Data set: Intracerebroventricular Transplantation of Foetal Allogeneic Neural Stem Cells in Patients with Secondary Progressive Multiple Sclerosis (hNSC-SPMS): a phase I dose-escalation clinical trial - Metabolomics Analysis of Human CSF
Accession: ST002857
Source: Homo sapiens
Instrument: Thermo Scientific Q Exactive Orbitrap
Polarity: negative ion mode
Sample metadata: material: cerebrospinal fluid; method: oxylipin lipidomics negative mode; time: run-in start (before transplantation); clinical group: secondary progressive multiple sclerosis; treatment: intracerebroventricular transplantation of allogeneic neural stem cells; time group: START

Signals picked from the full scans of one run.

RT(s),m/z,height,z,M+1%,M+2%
226,201.113,4.1e4,-,-,-
226,253.144,2.4e4,-,-,-
226,257.176,2.1e5,1,19,-
226,583.257,8.7e4,1,31,-
226,279.158,3.6e4,-,-,-
226,438.213,2.9e4,-,-,-
226,331.249,2.5e4,-,-,-
227,445.296,1.0e5,1,28,-
227,253.075,4.0e4,-,-,-
227,242.176,3.4e4,-,-,-
227,315.181,3.6e4,-,-,-
227,144.066,2.7e4,-,-,-
227,295.155,2.2e4,-,-,-
227,202.939,2.0e4,-,-,-
228,187.133,9.2e4,-,-,-
228,343.213,9.5e4,-,-,-
228,341.233,3.3e4,-,-,-
228,327.164,3.0e4,-,-,-
229,285.134,1.4e5,1,15,-
229,211.061,3.8e4,-,-,-
229,353.122,2.0e4,-,-,-
229,411.239,3.5e4,-,-,-
230,375.025,3.1e5,1,28,15
230,299.186,4.9e4,-,-,-
230,411.001,3.7e4,-,-,-
230,761.355,2.5e4,1,53,-
230,224.093,2.1e4,-,-,-
230,425.054,7.8e4,1,28,47
230,365.035,3.9e4,-,-,-
231,243.196,1.0e5,1,12,-
231,311.223,5.1e4,-,-,-
231,449.276,2.9e4,-,-,-
231,431.033,2.6e5,1,37,23
231,168.019,2.4e5,1,9,-
231,195.014,2.3e5,-,-,-
231,209.067,2.1e5,-,-,-
231,150.988,1.6e5,-,-,-
231,483.998,1.6e5,1,24,12
231,275.037,9.9e4,-,-,-
231,137.026,7.9e4,-,-,-
231,384.950,7.2e4,-,-,-
231,211.046,6.4e4,-,-,-
231,384.990,6.1e4,1,22,-
231,435.082,6.0e4,-,-,-
231,449.043,5.6e4,-,-,-
231,323.184,5.4e4,-,-,-
231,329.092,5.2e4,-,-,-
231,283.264,5.1e4,-,-,-
231,387.988,5.1e4,-,-,-
231,277.033,4.4e4,-,-,-
231,289.059,4.3e4,-,-,-
231,381.950,4.2e4,-,-,-
231,378.951,3.7e4,-,-,-
231,353.041,3.6e4,-,-,-
231,495.264,3.4e4,-,-,-
231,624.050,3.4e4,1,44,-
231,383.950,3.4e4,-,-,-
231,439.153,3.1e4,-,-,-
231,213.025,2.5e4,-,-,-
231,196.014,2.4e4,-,-,-
231,380.949,2.3e4,-,-,-
231,168.998,2.3e4,-,-,-
231,237.150,2.3e4,-,-,-
231,241.107,2.0e4,-,-,-
231,214.153,2.0e4,-,-,-
231,382.949,4.5e4,-,-,-
231,495.300,3.7e4,-,-,-
231,243.018,3.4e4,-,-,-
231,386.952,3.1e4,-,-,-
231,433.012,2.8e4,-,-,-
231,253.217,2.2e4,-,-,-
231,157.122,1.9e4,-,-,-
232,316.057,2.7e5,-,-,-
232,201.149,5.1e4,-,-,-
232,226.987,3.5e4,-,-,-
232,327.218,2.7e4,-,-,-
232,405.089,2.2e4,-,-,-
232,317.054,1.9e5,1,12,-
232,267.124,1.7e5,-,-,-
232,351.035,8.7e4,1,25,42
232,223.133,3.7e4,-,-,-
232,289.106,2.0e4,-,-,-
233,447.064,1.8e5,1,34,21
233,501.052,3.2e4,-,-,-
233,573.365,2.4e4,-,-,-
233,585.286,2.2e4,-,-,-
233,387.287,1.5e5,1,26,-
233,241.144,9.0e4,1,15,-
233,197.154,4.6e4,-,-,-
233,377.258,2.1e4,-,-,-
233,503.049,2.0e4,-,-,-
234,357.014,3.0e5,1,27,19
234,386.292,4.4e4,-,-,-
234,393.105,2.5e4,-,-,-
234,267.161,2.0e4,-,-,-
234,431.184,2.4e5,1,25,-
234,211.061,7.7e4,-,-,-
234,421.157,3.0e4,-,-,-
234,359.244,2.2e4,-,-,-
234,311.063,5.8e4,-,-,-
